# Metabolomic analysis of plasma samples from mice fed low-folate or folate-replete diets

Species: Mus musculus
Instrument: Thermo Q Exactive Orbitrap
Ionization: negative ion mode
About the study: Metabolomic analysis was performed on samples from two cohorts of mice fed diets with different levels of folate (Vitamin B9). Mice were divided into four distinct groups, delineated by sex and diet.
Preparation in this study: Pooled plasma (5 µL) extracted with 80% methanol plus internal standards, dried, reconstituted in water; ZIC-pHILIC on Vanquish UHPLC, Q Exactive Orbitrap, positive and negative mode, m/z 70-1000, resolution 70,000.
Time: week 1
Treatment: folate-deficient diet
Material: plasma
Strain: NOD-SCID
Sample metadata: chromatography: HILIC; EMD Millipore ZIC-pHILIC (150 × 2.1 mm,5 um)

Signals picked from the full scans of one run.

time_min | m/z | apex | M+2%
18.24 | 828.752 | 4.0e4 | -
18.24 | 668.765 | 3.9e4 | -
18.26 | 408.856 | 1.9e5 | -
18.26 | 628.774 | 1.5e5 | -
18.26 | 355.874 | 1.4e5 | -
18.26 | 351.909 | 1.1e5 | -
18.26 | 562.801 | 1.1e5 | -
18.26 | 840.706 | 1.1e5 | -
18.26 | 116.929 | 9.7e4 | -
18.26 | 702.792 | 8.3e4 | -
18.26 | 746.748 | 7.9e4 | -
18.26 | 317.922 | 7.6e4 | -
18.26 | 640.783 | 7.4e4 | -
18.26 | 693.766 | 7.2e4 | -
18.26 | 331.913 | 6.9e4 | -
18.26 | 408.914 | 6.5e4 | -
18.26 | 898.748 | 5.6e4 | -
18.26 | 792.783 | 5.4e4 | -
18.26 | 852.716 | 5.3e4 | -
18.26 | 726.751 | 5.2e4 | -
18.26 | 595.786 | 5.0e4 | -
18.26 | 616.823 | 4.5e4 | -
18.26 | 649.808 | 4.3e4 | -
18.28 | 456.835 | 2.9e5 | -
18.28 | 211.958 | 1.3e5 | -
18.28 | 145.986 | 1.3e5 | -
18.28 | 368.921 | 1.1e5 | -
18.28 | 734.739 | 9.7e4 | -
18.28 | 946.671 | 7.7e4 | -
18.28 | 799.732 | 7.0e4 | -
18.28 | 580.851 | 6.8e4 | -
18.28 | 236.977 | 6.0e4 | -
18.28 | 587.799 | 5.7e4 | -
18.28 | 807.718 | 5.0e4 | -
18.28 | 277.930 | 4.8e4 | -
18.28 | 284.899 | 4.6e4 | -
18.28 | 328.889 | 4.4e4 | -
18.28 | 363.861 | 4.3e4 | -
18.28 | 754.737 | 4.2e4 | -
18.28 | 190.977 | 3.7e4 | -
18.28 | 186.979 | 3.7e4 | -
18.28 | 787.723 | 3.6e4 | -
18.30 | 125.005 | 2.2e5 | -
18.30 | 106.994 | 1.7e5 | -
18.30 | 522.807 | 1.7e5 | -
18.30 | 302.949 | 1.2e5 | -
18.30 | 262.956 | 1.2e5 | -
18.30 | 856.679 | 7.6e4 | -
18.30 | 575.790 | 5.3e4 | -
18.30 | 461.838 | 5.0e4 | -
18.30 | 681.758 | 4.9e4 | -
18.30 | 742.724 | 4.5e4 | -
18.30 | 656.757 | 4.5e4 | -
18.30 | 474.885 | 4.3e4 | -
18.30 | 333.896 | 3.9e4 | -
18.30 | 684.741 | 3.8e4 | -
18.30 | 648.769 | 3.7e4 | -
18.30 | 603.773 | 3.6e4 | -
18.30 | 195.984 | 3.5e4 | -
18.30 | 860.701 | 3.3e4 | -
18.32 | 206.912 | 2.6e5 | -
18.32 | 196.985 | 2.3e5 | -
18.32 | 644.748 | 1.0e5 | -
18.32 | 578.775 | 8.0e4 | -
18.32 | 750.715 | 7.0e4 | -
18.32 | 352.869 | 6.8e4 | -
18.32 | 288.896 | 6.0e4 | -
18.32 | 81.015 | 4.9e4 | -
18.32 | 962.644 | 4.8e4 | -
18.32 | 636.761 | 4.1e4 | -
18.32 | 399.868 | 4.0e4 | -
18.34 | 432.817 | 3.5e5 | -
18.34 | 131.013 | 2.1e5 | -
18.34 | 472.809 | 1.8e5 | -
18.34 | 538.781 | 1.3e5 | -
18.34 | 469.825 | 6.9e4 | -
18.34 | 766.688 | 6.8e4 | -
18.34 | 424.830 | 6.2e4 | -
18.34 | 293.904 | 5.7e4 | -
18.34 | 872.654 | 5.0e4 | -
18.34 | 477.812 | 4.9e4 | -
18.34 | 689.744 | 4.6e4 | -
18.34 | 206.918 | 4.5e4 | -
18.34 | 591.764 | 4.0e4 | -
18.34 | 458.834 | 3.9e4 | -
18.34 | 583.777 | 3.6e4 | -
18.34 | 336.895 | 3.5e4 | -
18.36 | 312.876 | 9.9e4 | -
18.36 | 594.749 | 5.9e4 | -
18.36 | 493.786 | 5.3e4 | -
18.36 | 296.902 | 5.0e4 | -
18.36 | 485.799 | 4.9e4 | -
18.36 | 888.627 | 3.5e4 | -
18.36 | 540.780 | 3.5e4 | -
18.36 | 599.751 | 3.3e4 | -
18.36 | 130.012 | 3.3e4 | -
18.38 | 366.845 | 4.1e5 | 20
18.38 | 230.931 | 9.2e4 | -
18.38 | 227.932 | 8.4e4 | -
18.38 | 180.933 | 7.5e4 | -
18.38 | 660.722 | 7.1e4 | -
18.38 | 205.917 | 6.9e4 | -
18.38 | 161.960 | 6.1e4 | -
18.38 | 782.662 | 5.6e4 | 45
18.38 | 184.930 | 5.6e4 | -
18.38 | 474.807 | 4.9e4 | -
18.40 | 382.819 | 3.6e5 | -
18.40 | 676.697 | 5.8e4 | -
18.40 | 304.870 | 5.8e4 | -
18.40 | 309.878 | 5.3e4 | -
18.40 | 490.781 | 4.9e4 | -
18.40 | 202.941 | 3.4e4 | -
18.42 | 200.942 | 4.0e5 | -
18.42 | 488.783 | 1.7e5 | -
18.42 | 554.757 | 1.1e5 | -
18.42 | 243.906 | 9.1e4 | -
18.42 | 164.959 | 8.5e4 | -
18.42 | 158.951 | 5.7e4 | -
18.42 | 798.636 | 5.4e4 | -
18.42 | 501.773 | 4.4e4 | -
18.42 | 349.870 | 3.6e4 | -
18.44 | 448.791 | 2.5e5 | -
18.44 | 464.765 | 2.4e5 | 32
18.44 | 74.968 | 1.9e5 | -
18.44 | 328.850 | 1.4e5 | -
18.44 | 114.936 | 7.2e4 | -
18.44 | 141.974 | 5.8e4 | -
18.44 | 610.724 | 5.7e4 | -
18.44 | 692.671 | 5.2e4 | 50
18.44 | 238.898 | 5.1e4 | -
18.44 | 172.918 | 4.2e4 | -
18.44 | 325.852 | 4.1e4 | -
18.44 | 82.975 | 3.7e4 | -
18.44 | 517.747 | 3.5e4 | -
18.44 | 642.671 | 3.4e4 | -
18.46 | 358.800 | 4.3e5 | 29
18.46 | 398.793 | 2.8e5 | -
18.46 | 216.916 | 2.2e5 | -
18.46 | 194.909 | 2.0e5 | -
18.46 | 414.767 | 1.7e5 | -
18.46 | 586.704 | 9.4e4 | -
18.46 | 224.923 | 6.0e4 | -
18.46 | 434.815 | 5.9e4 | -
18.46 | 259.879 | 5.4e4 | -
18.46 | 416.765 | 5.2e4 | -
18.46 | 116.955 | 4.8e4 | -
18.46 | 203.913 | 4.7e4 | -
18.46 | 84.009 | 4.4e4 | -
18.46 | 98.949 | 4.3e4 | -
18.46 | 240.858 | 3.9e4 | -
18.46 | 142.977 | 3.9e4 | -
18.46 | 221.924 | 3.8e4 | -
18.46 | 440.804 | 3.8e4 | -
18.46 | 430.741 | 3.5e4 | -
18.46 | 365.844 | 3.3e4 | -
18.48 | 292.828 | 3.8e5 | -
18.48 | 504.757 | 1.4e5 | -
18.48 | 97.984 | 1.1e5 | -
18.48 | 320.844 | 1.1e5 | -
18.48 | 294.826 | 1.0e5 | -
18.48 | 570.730 | 9.9e4 | -
18.48 | 384.817 | 9.6e4 | -
18.48 | 400.791 | 8.3e4 | -
18.48 | 450.789 | 7.5e4 | -
18.48 | 814.609 | 6.0e4 | -
18.48 | 602.678 | 5.8e4 | -
18.48 | 506.755 | 4.9e4 | -
18.48 | 254.872 | 4.6e4 | -
18.48 | 116.964 | 3.9e4 | -
18.48 | 588.702 | 3.8e4 | -
18.48 | 618.653 | 3.7e4 | -
18.48 | 498.710 | 3.5e4 | -
18.48 | 556.755 | 3.5e4 | -
18.48 | 218.915 | 3.4e4 | -
18.48 | 298.862 | 3.4e4 | -
18.50 | 172.926 | 1.8e5 | -
18.50 | 480.739 | 1.7e5 | -
18.50 | 374.774 | 1.5e5 | -
18.50 | 156.914 | 1.4e5 | -
18.50 | 520.731 | 9.6e4 | -
18.50 | 496.712 | 9.1e4 | -
18.50 | 482.737 | 6.5e4 | -
18.50 | 376.772 | 5.6e4 | -
18.50 | 116.956 | 5.0e4 | -
18.50 | 708.644 | 4.7e4 | 48
18.50 | 572.728 | 4.6e4 | -
18.50 | 522.729 | 4.4e4 | -
18.50 | 626.698 | 4.2e4 | -
18.50 | 830.582 | 3.5e4 | -
18.50 | 580.696 | 3.5e4 | -
18.50 | 210.882 | 3.4e4 | -
18.50 | 150.947 | 3.4e4 | -
18.52 | 336.818 | 9.7e4 | -
18.52 | 536.705 | 5.1e4 | -
18.52 | 509.760 | 3.9e4 | -
18.52 | 936.546 | 3.7e4 | -
18.52 | 724.618 | 3.4e4 | -
18.58 | 564.722 | 3.9e4 | -
18.60 | 125.900 | 1.3e5 | -
18.68 | 154.063 | 4.7e4 | -
18.70 | 94.993 | 2.1e5 | -
18.83 | 143.108 | 2.7e5 | -
19.03 | 94.993 | 2.4e5 | -
19.03 | 160.910 | 4.8e4 | -
19.07 | 139.007 | 1.3e5 | -
19.21 | 143.108 | 2.7e5 | -
19.23 | 114.937 | 4.9e4 | -
19.35 | 114.936 | 6.1e4 | -
19.47 | 114.936 | 5.2e4 | -
19.51 | 143.108 | 2.7e5 | -
19.57 | 94.993 | 2.8e5 | -
19.64 | 94.993 | 2.6e5 | -
19.66 | 139.007 | 1.7e5 | -
19.74 | 114.936 | 5.2e4 | -
19.80 | 94.993 | 3.1e5 | -
19.82 | 139.007 | 1.7e5 | -
19.90 | 114.936 | 5.0e4 | -
